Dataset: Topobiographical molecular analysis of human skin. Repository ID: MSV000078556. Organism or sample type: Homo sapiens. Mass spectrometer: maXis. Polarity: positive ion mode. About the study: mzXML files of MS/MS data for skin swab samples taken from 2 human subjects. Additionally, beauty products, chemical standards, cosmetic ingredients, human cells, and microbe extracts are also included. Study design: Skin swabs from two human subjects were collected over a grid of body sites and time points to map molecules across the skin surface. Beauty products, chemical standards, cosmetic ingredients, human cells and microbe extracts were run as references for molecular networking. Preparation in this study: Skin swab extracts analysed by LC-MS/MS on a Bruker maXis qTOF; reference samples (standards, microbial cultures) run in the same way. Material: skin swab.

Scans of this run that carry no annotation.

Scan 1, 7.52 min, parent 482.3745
157.1221 48
177.1142 13
206.1427 20
215.1616 22
216.1450 13
216.1655 20
235.1575 20
250.2097 15
264.1800 31
290.7272 23
307.1691 14
389.2935 17
473.8548 100
474.3558 73
474.8598 41
476.3293 55
476.8388 28
482.3718 63

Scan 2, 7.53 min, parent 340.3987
105.0332 54
121.0620 49
163.0762 100
195.2035 64
259.2497 62
296.2944 62
305.2834 49
310.8457 59
322.0318 49
338.1087 41

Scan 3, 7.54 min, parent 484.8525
157.1226 70
158.1245 24
175.1338 13
206.1403 34
215.1642 27
233.1764 13
235.1589 33
262.1996 14
264.1814 30
291.2230 14
473.8555 89
474.3572 50
474.8559 35
476.3326 87
476.8361 59
477.3353 23
482.3671 18
484.8470 100

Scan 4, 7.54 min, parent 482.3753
157.1218 52
175.1311 7
206.1393 7
215.1649 11
235.1604 11
264.1807 21
290.7202 11
291.2201 13
293.2000 8
293.7003 7
320.2468 7
473.8544 100
474.3598 56
474.8588 20
476.3326 58
476.8347 36
477.3331 12
482.3729 25

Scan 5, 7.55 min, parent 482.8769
157.1219 65
206.1414 15
215.1637 24
233.1775 20
235.1613 24
261.7056 18
262.2046 10
264.1813 20
290.7259 12
293.2037 14
331.2473 9
429.2858 12
473.8546 100
474.3562 57
474.8560 16
476.3327 65
476.8348 42
477.3391 22

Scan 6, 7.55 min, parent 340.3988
119.0123 54
163.0717 100
248.8499 49
318.8944 44
338.0987 56

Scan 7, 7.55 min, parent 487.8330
115.0739 22
117.0910 17
157.1208 58
206.1396 47
235.1598 47
264.1798 37
293.2056 20
293.7045 30
322.2265 17
323.2281 15
476.3336 100
476.8347 72
477.3330 27
477.8416 20
478.3270 16
484.8471 74
485.3467 77
485.8465 57

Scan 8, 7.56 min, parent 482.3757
99.0809 13
115.0762 10
117.0919 10
157.1223 56
206.1395 19
215.1637 27
233.1759 14
235.1604 20
262.2047 8
264.1818 26
273.2061 10
274.2101 8
290.7242 14
473.8554 100
474.3567 51
474.8582 24
476.3326 64
476.8354 38

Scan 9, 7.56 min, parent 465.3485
115.0751 26
117.0917 66
133.0852 25
157.1228 56
159.1391 12
175.1335 100
176.1369 13
215.1649 38
233.1743 67
262.1919 25
291.2158 40
292.2207 22
309.2245 18
349.2598 37
350.2588 12
368.2771 14
407.2942 12
425.3224 17

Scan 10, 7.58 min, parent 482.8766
157.1226 60
175.1337 17
206.1400 28
215.1636 43
233.1751 18
235.1606 30
264.1805 17
273.2075 19
290.7239 16
291.2202 11
293.2037 11
322.2265 12
473.8557 84
474.3587 59
474.8560 30
476.3333 100
476.8363 56
477.3375 11

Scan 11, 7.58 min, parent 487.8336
115.0734 13
157.1225 13
177.1185 17
206.1393 33
215.1656 22
233.1765 15
264.1783 25
273.1766 15
293.2041 19
293.6964 31
429.2876 21
476.3304 95
476.8332 85
477.3299 14
477.8297 15
484.8441 100
485.3488 75
485.8516 40

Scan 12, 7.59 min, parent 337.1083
111.0827 12
300.2532 11
321.3198 9
333.1249 11
335.1965 10
335.2256 10
335.2566 10
337.1067 100

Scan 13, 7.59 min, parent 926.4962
117.0913 21
135.0808 24
157.1230 100
158.1273 17
159.1418 10
175.1317 12
191.1050 29
215.1638 49
216.1671 13
233.1741 24
273.2081 12
325.1774 11
331.2450 9
389.2842 10
453.9433 11
922.0088 67
923.0120 37
924.0097 17

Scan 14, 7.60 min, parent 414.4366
111.1161 2
115.1100 3
117.0910 18
118.0909 2
173.1553 4
175.1326 17
176.1351 2
233.1770 4
291.2179 3
352.3927 3
366.4068 2
378.4099 8
379.4099 2
394.4003 3
395.4050 2
396.4195 63
397.4225 16
414.4304 100

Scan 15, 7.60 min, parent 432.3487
115.1117 45
173.1551 91
174.1570 18
203.1133 18
214.1565 58
231.1977 20
233.1724 17
241.2046 18
243.1751 49
272.1975 28
272.6996 25
289.1282 35
405.2154 18
415.8205 39
423.8279 98
424.3270 99
426.3066 100
426.8079 26

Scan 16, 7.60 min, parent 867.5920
117.0983 48
177.1086 73
265.1600 83
299.8123 60
309.1871 69
414.4359 100
686.1562 52
717.0831 54
722.7216 48
739.2234 58
740.2021 50
747.5108 58
756.7426 60
766.5252 54
772.2554 56
783.8625 50
816.4457 48
856.7193 58

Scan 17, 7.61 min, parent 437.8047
117.0875 7
173.1523 18
174.1556 8
214.1542 24
243.1734 8
272.1969 10
301.2197 7
371.2328 10
395.2167 11
419.2417 7
426.3061 9
426.8080 9
427.3087 16
434.7855 22
434.8141 19
435.2927 17
435.7878 16
437.8005 100

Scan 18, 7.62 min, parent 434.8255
115.1116 38
173.1534 76
175.1316 22
203.1126 50
214.1549 32
215.1405 20
231.1973 34
233.1746 21
243.1756 38
249.0999 27
289.2410 29
299.2412 18
347.1759 46
419.2424 20
423.8300 23
424.3336 27
426.3045 100
426.8089 34

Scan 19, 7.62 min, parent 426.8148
115.1124 53
117.0903 30
118.0917 11
173.1537 100
174.1582 17
175.1328 13
185.1348 38
214.1540 60
231.1952 40
233.1736 17
243.1768 17
269.7176 12
272.1953 25
289.2392 20
311.2183 16
347.2848 18
349.2587 11
425.3020 13

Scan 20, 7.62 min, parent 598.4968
117.0912 32
133.0843 16
166.0897 8
175.1322 48
177.1151 12
221.1397 21
233.1771 30
251.1822 10
255.2761 11
286.1500 8
292.2209 11
343.3247 9
349.2564 10
371.2249 28
372.2325 10
581.4611 100
582.4638 32
583.4717 15

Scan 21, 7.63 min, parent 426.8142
115.1115 51
117.0922 22
173.1540 100
174.1550 36
175.1314 26
185.1339 48
203.1619 11
214.1557 59
231.1957 39
233.1743 28
243.1770 21
272.1935 25
289.2373 22
349.2576 14
369.2658 17
371.2385 12
405.3167 11
424.3329 22

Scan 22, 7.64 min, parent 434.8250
115.1111 29
173.1531 38
185.1312 23
203.1107 39
214.1554 44
231.0894 22
231.1947 33
232.1351 24
243.1743 29
249.1061 34
272.2000 31
289.1363 24
339.2867 26
347.1737 26
423.8302 44
424.3286 29
426.3083 100
426.8074 54

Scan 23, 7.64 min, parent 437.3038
173.1535 14
185.1335 13
203.1114 10
213.0851 10
214.1572 36
231.0898 13
231.1937 12
243.1764 22
289.1364 11
289.2370 13
397.1857 12
426.3055 32
426.8084 37
427.3183 13
434.2893 52
434.7925 100
435.2903 71
435.7906 18

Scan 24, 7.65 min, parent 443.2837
152.1076 8
177.0018 12
207.0242 10
209.0323 15
247.0485 12
249.0608 17
251.0579 13
289.0986 11
308.1056 9
325.2078 8
362.1315 12
365.1423 16
383.7270 12
415.3054 8
423.1852 9
441.2217 44
441.7749 18
443.2777 100

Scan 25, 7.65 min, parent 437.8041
115.1109 24
173.1527 19
214.1568 12
243.1785 14
272.6968 6
289.2372 8
339.2845 15
347.1718 6
419.2492 8
426.3070 13
426.8125 10
427.3126 12
427.8163 10
434.7926 47
435.2932 10
435.7995 13
436.2924 14
437.7993 100

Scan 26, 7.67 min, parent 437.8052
115.1113 10
173.1531 10
174.1593 6
185.1346 6
214.1553 11
244.1833 7
272.6983 6
339.2860 10
419.2447 9
426.8102 17
427.3157 7
427.8107 8
434.7937 40
435.2197 5
435.2947 10
435.7958 10
436.2920 8
437.7996 100

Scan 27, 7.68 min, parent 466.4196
133.0859 21
141.1641 6
177.1120 18
195.1255 6
221.1346 7
239.1494 57
240.1503 4
255.2702 4
299.2961 9
309.7007 4
343.3219 13
405.3557 4
434.2839 11
434.7925 5
445.2812 4
449.3849 100
450.3865 36
451.3892 8

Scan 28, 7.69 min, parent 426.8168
115.1113 49
116.1144 9
117.0911 47
139.0703 12
173.1539 100
174.1551 13
175.1315 24
185.1353 12
215.1242 9
231.1958 31
232.2030 9
233.1745 15
289.2392 10
291.2117 13
311.2172 9
347.2719 8
369.2569 9
372.2439 14

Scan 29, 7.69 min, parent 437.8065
115.1124 14
173.1560 14
174.1606 11
185.1351 9
214.1533 18
243.1784 15
272.1975 6
339.2903 16
426.3038 27
426.8083 26
427.3083 11
427.8172 6
434.7863 6
434.8227 11
435.2866 8
435.3141 8
435.7912 7
437.8013 100

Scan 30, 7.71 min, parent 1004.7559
99.0775 6
115.0719 5
133.0893 4
157.1218 18
215.1626 7
233.1772 4
284.1323 5
331.2372 4
414.4208 5
504.0022 5
505.3898 5
561.3765 5
660.8953 5
779.1273 5
851.5812 7
932.1516 6
977.6051 5
1004.7436 100

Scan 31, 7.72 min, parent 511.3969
117.0924 20
157.1208 86
177.1112 12
215.1648 21
233.1824 31
262.2065 19
273.2041 12
319.7458 14
389.2885 13
502.8784 100
503.3794 82
503.8856 14
504.8762 76
505.3655 66
505.8632 21
506.3719 14
509.3837 18
511.3895 61

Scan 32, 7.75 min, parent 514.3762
117.0909 20
157.1227 74
215.1629 33
233.1766 24
264.1819 39
290.7274 20
293.1976 21
502.8769 87
503.3752 72
503.8803 26
504.8723 29
505.3568 90
505.8583 49
506.3516 24
511.3915 35
511.8882 57
512.3898 21
514.3714 100

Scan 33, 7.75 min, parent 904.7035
101.0970 1
115.1099 3
117.0932 2
159.1359 1
173.1538 6
231.1979 5
252.1632 1
289.2372 3
291.2171 2
309.2204 2
579.4279 2
753.5634 2
882.6461 2
887.6687 5
888.6736 3
899.1729 2
902.6852 4
904.6924 100

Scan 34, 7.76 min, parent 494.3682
115.0753 39
117.0907 83
157.1227 95
175.1322 100
215.1621 25
233.1755 92
291.2157 49
292.2202 22
349.2594 25
407.3014 21
482.8621 35
483.3630 53
483.8744 30
485.3383 52
485.8422 35
491.3689 31
491.8745 29
492.3708 22

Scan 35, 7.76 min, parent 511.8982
117.0905 15
157.1224 47
158.1267 10
175.1316 10
206.1379 11
215.1635 25
233.1770 12
235.1617 17
262.2037 18
290.7262 11
319.7429 13
331.2473 9
502.8759 100
503.3787 79
503.8764 23
505.3530 42
505.8561 23
511.8907 44

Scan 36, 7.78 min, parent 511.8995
117.0915 10
157.1226 56
158.1259 10
206.1403 22
215.1630 23
233.1779 12
235.1614 10
262.2047 9
264.1820 11
290.7243 12
293.2025 10
502.8781 100
503.3790 67
503.8778 26
505.3538 45
505.8530 31
506.3588 16
511.8921 41

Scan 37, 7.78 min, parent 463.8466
115.1122 19
117.0897 31
173.1535 40
214.1527 43
231.1946 30
233.1742 20
243.1770 40
270.2152 15
272.1979 31
301.2174 15
383.3052 17
452.8507 33
453.3514 25
455.3278 100
455.8288 60
456.3283 18
461.3577 19
463.8408 76

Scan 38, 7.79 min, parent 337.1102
107.0692 53
257.2464 53
273.1086 69
321.3292 53
333.1215 56
335.2222 100
335.2659 56

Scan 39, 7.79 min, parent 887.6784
115.1118 35
117.0912 10
159.1375 9
173.1539 100
174.1564 14
175.1319 9
217.1802 5
231.1962 88
232.1979 8
233.1749 11
249.2074 8
289.2361 29
290.2416 4
291.2177 9
307.2477 3
347.2779 11
405.3206 7
887.6663 9

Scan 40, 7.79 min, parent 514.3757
117.0910 13
157.1220 71
158.1261 12
206.1398 24
215.1654 28
233.1782 12
235.1610 18
290.7241 17
293.2025 14
502.8762 67
503.3799 63
503.8812 35
505.3550 77
505.8554 66
506.3573 19
511.3897 46
511.8921 46
514.3692 100

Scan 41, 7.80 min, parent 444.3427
115.0769 25
115.1110 67
117.0915 83
145.1197 17
173.1530 76
175.1336 100
176.1355 16
203.1628 19
231.1979 26
233.1752 100
234.1784 16
251.1852 29
291.2163 80
309.2233 17
349.2594 51
350.2570 13
367.2655 16
407.2970 25

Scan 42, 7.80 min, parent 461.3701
115.1117 26
117.0905 17
173.1529 66
174.1575 21
175.1329 16
214.1563 38
231.1962 36
233.1769 15
243.1739 40
269.7184 17
272.1988 17
301.2170 20
327.7651 13
452.8514 100
453.3521 39
453.8562 14
455.3276 99
455.8286 42

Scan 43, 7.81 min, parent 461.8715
115.1116 22
117.0897 18
173.1536 43
174.1563 8
214.1545 16
231.1944 15
233.1757 7
243.1761 24
269.7179 12
272.1957 21
298.7396 12
301.2199 13
452.8505 61
453.3510 37
453.8517 7
455.3294 100
455.8298 47
456.3320 17

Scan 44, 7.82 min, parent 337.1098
140.9879 6
262.2548 6
332.1718 5
337.1052 100

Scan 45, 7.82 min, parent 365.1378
148.0597 3
243.0972 3
258.1562 3
365.1367 100

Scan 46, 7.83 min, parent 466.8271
115.1121 13
117.0910 6
173.1536 37
185.1326 20
214.1559 20
231.1954 12
243.1756 25
272.1979 11
289.2388 6
429.2825 7
455.3282 37
455.8301 31
456.3292 15
456.8318 6
463.8407 34
464.3430 23
464.8461 17
466.8213 100

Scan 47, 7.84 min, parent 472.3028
160.9788 8
173.1538 20
189.0120 10
191.0207 23
209.0318 16
247.0467 23
248.0467 13
289.0914 11
305.0960 11
349.2011 9
363.1184 8
365.1473 9
420.1775 10
439.3374 11
463.8228 13
466.8606 9
470.7953 17
472.2982 100

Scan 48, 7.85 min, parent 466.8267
115.1109 8
117.0907 6
173.1531 29
174.1570 5
185.1318 9
214.1557 21
231.1969 8
243.1763 11
272.1974 13
301.2175 6
455.3256 34
455.8282 39
456.3279 16
456.8336 7
463.8376 24
464.3415 24
464.8418 11
466.8200 100

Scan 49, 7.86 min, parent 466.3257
115.1113 10
173.1532 18
174.1575 3
185.1343 6
214.1543 12
231.1940 5
243.1760 11
272.1980 8
272.6978 3
301.2163 3
371.2404 4
455.3283 34
455.8298 22
456.3294 7
463.3090 10
463.8377 18
464.3393 12
466.3190 100

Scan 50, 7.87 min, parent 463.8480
115.1116 35
117.0901 24
173.1541 71
175.1330 9
203.1125 14
214.1551 44
231.1954 25
233.1732 9
243.1759 26
272.1966 38
272.6975 10
289.2365 13
301.2181 19
452.8514 27
453.3519 22
455.3291 100
455.8297 57
456.3301 16

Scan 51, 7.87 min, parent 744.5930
117.0932 17
133.0850 23
173.1527 36
175.1320 17
191.0784 18
191.1609 17
233.1720 46
243.1746 17
265.1671 27
280.8513 20
289.2366 17
291.2140 17
328.7671 33
438.2673 20
472.3008 28
615.3611 19
727.5569 100
728.5607 33

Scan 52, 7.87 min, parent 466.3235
115.1116 8
173.1532 19
185.1351 9
214.1548 12
231.1951 5
243.1772 8
272.1971 10
272.6983 5
301.2177 4
301.7207 5
455.3292 28
455.8295 21
456.3336 6
456.8370 4
463.3115 15
463.8346 16
464.3405 15
466.3192 100

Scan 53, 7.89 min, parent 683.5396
117.0910 24
133.0858 88
145.1181 28
175.0051 25
177.1107 83
177.1552 24
199.1257 25
221.1366 45
283.1850 23
309.1912 28
313.3086 100
315.3275 23
333.7969 27
349.8926 23
357.3406 27
459.2801 48
676.7859 24
679.4849 27

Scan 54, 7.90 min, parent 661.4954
117.0926 8
133.0864 4
175.1329 5
177.1121 6
185.7811 3
202.1219 3
221.1387 6
233.1723 4
291.6855 3
358.0465 3
480.0008 3
640.5066 4
641.5108 13
642.5099 3
657.5353 14
658.5387 23
659.5447 7
661.4876 100

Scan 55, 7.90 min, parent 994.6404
189.0007 4
199.1200 6
207.0299 4
219.9319 4
220.7878 4
317.2650 5
343.2155 5
909.6498 100
910.6505 60
910.7697 5
911.6562 14
912.6573 7
912.8950 5
945.5794 8
947.5939 4
992.1690 5
992.7131 5
994.6284 63

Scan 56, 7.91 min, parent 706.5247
124.0818 13
146.0896 17
206.1070 12
210.1165 13
221.1454 12
225.2682 11
243.1496 12
284.0754 13
309.1898 11
337.0957 12
365.1364 28
472.3047 12
486.2630 12
554.3658 12
591.6054 14
683.7682 12
703.5567 14
706.5173 100

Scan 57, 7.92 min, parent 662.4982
131.0718 3
133.0893 5
145.1230 10
176.1366 3
184.0616 3
217.1859 4
233.1666 3
270.7073 4
291.6991 3
305.8706 4
414.2726 3
641.5042 4
641.7218 3
642.5104 4
645.6006 4
658.5490 5
659.5442 11
662.4896 100

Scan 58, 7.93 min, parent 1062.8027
115.0765 3
116.9929 3
141.1176 3
157.1204 6
215.1625 5
227.1041 3
242.8521 3
273.2006 3
295.1455 3
725.2684 3
747.5718 3
909.6365 4
910.6339 4
993.8035 3
1001.1123 3
1057.2803 3
1060.1719 3
1062.7872 100

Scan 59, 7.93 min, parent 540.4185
117.0907 13
157.1221 40
175.1316 9
206.1394 7
215.1649 13
233.1749 14
262.2044 7
264.1797 9
290.7239 9
293.2044 9
319.7455 8
322.2191 7
531.8976 90
532.3997 66
532.9012 21
534.3762 29
534.8765 21
540.4121 100

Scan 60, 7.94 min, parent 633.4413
109.0657 20
144.0781 19
146.0944 21
168.1072 22
169.1916 19
177.1122 27
206.8011 23
232.1261 31
254.1340 22
264.1123 23
317.1871 22
335.2112 20
361.7390 24
377.8047 33
380.7726 20
519.0069 20
631.1028 29
631.4785 100

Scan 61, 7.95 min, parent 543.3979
157.1219 31
206.1394 10
215.1640 14
233.1763 12
235.1603 16
264.1811 9
293.2049 8
322.2216 9
531.8980 62
532.3979 46
532.8997 26
534.3765 34
534.8768 25
535.3763 8
540.4105 58
540.9111 50
541.4126 31
543.3903 100

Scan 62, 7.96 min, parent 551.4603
117.0882 26
133.0850 87
141.1576 21
153.1611 21
177.1114 74
221.1378 56
225.2551 27
265.1617 27
269.2858 23
283.1764 31
309.1941 29
313.3110 60
314.3143 23
327.2003 100
328.2011 43
358.3391 30
507.4221 24
508.4163 19

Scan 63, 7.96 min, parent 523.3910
115.0750 14
117.0914 34
133.0855 34
157.1217 40
158.1284 25
175.1317 42
176.1349 15
177.1156 15
215.1636 18
231.1607 13
233.1741 41
234.1788 19
291.2153 25
349.2609 19
407.3006 13
507.4240 100
508.4292 47
509.4341 12

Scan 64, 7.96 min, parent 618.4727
139.1452 9
158.9603 9
177.1125 13
190.1209 9
196.1154 9
221.1397 11
227.9107 9
317.6970 9
329.1741 9
348.7180 9
354.9832 9
355.2770 12
369.7959 9
471.2637 9
615.5106 16
616.0872 18
616.4407 9
618.4642 100

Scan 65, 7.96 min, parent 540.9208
117.0921 8
157.1222 35
206.1373 10
215.1628 15
233.1762 11
235.1611 8
264.1804 12
273.2061 8
290.7254 13
291.2222 8
293.2002 7
319.7460 8
531.8975 100
532.4003 56
532.8994 16
534.3754 25
534.8755 23
540.9139 73

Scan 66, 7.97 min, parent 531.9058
115.0754 2
157.1227 11
206.1396 3
215.1634 5
233.1769 3
264.1824 3
273.2058 3
290.7238 3
529.2776 3
529.4074 100

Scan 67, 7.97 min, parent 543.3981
115.0750 11
157.1228 30
206.1403 13
215.1649 17
233.1793 9
235.1600 16
264.1807 11
290.7214 9
293.2014 9
531.8970 37
532.4011 47
532.9007 21
534.3751 39
534.8772 23
540.4119 50
540.9125 57
541.4142 25
543.3910 100

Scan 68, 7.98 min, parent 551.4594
113.1309 16
117.0927 30
133.0851 55
155.1867 20
157.1234 17
177.1114 55
221.1347 36
239.1501 22
265.1639 18
272.1638 31
283.1740 23
313.3084 45
314.3103 17
327.2034 62
328.2025 18
427.3372 22
507.4276 49
551.4520 100

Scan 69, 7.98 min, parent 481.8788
117.0898 12
173.1542 27
174.1574 6
175.1334 6
214.1548 14
231.1962 16
233.1766 8
234.1777 6
269.7198 7
289.2379 5
290.2379 5
291.2167 10
298.7405 8
347.2784 12
405.3524 10
463.3985 100
464.4029 27
465.4060 12

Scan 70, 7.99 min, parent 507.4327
127.1485 11
133.0861 95
177.1113 43
195.1222 22
221.1404 14
225.2577 12
265.1655 12
269.2878 12
283.1770 72
284.1787 29
313.3099 22
357.3379 14
419.3728 14
427.3398 100
428.3424 31
463.4003 43
464.4016 12
507.4273 81

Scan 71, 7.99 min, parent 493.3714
115.1115 19
117.0907 19
173.1524 62
214.1547 36
231.1949 34
233.1733 19
243.1756 21
269.7222 27
272.1976 28
481.8706 73
482.3744 55
482.8725 35
484.3480 100
484.8510 64
485.3486 19
490.3845 33
490.8856 31
491.3817 24

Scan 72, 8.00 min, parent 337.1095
172.9910 4
191.1305 4
209.0804 4
263.1730 3
267.0738 4
335.2295 4
337.1050 100

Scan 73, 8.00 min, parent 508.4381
117.0916 8
127.1445 10
133.0865 47
152.0560 7
155.1764 11
177.1136 37
221.1368 10
239.1527 19
279.7061 8
283.1766 26
313.3112 16
337.0995 7
427.3387 100
428.3427 32
463.3993 46
464.4017 28
465.4069 8
467.8017 8

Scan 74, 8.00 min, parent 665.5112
118.0944 7
157.1209 8
209.0776 7
233.1727 13
235.1896 7
332.2149 7
389.2417 11
529.2736 10
563.3761 9
597.7145 8
648.6861 7
656.9884 13
657.4999 8
659.9737 12
662.3700 10
663.4696 13
663.9573 8
665.5033 100
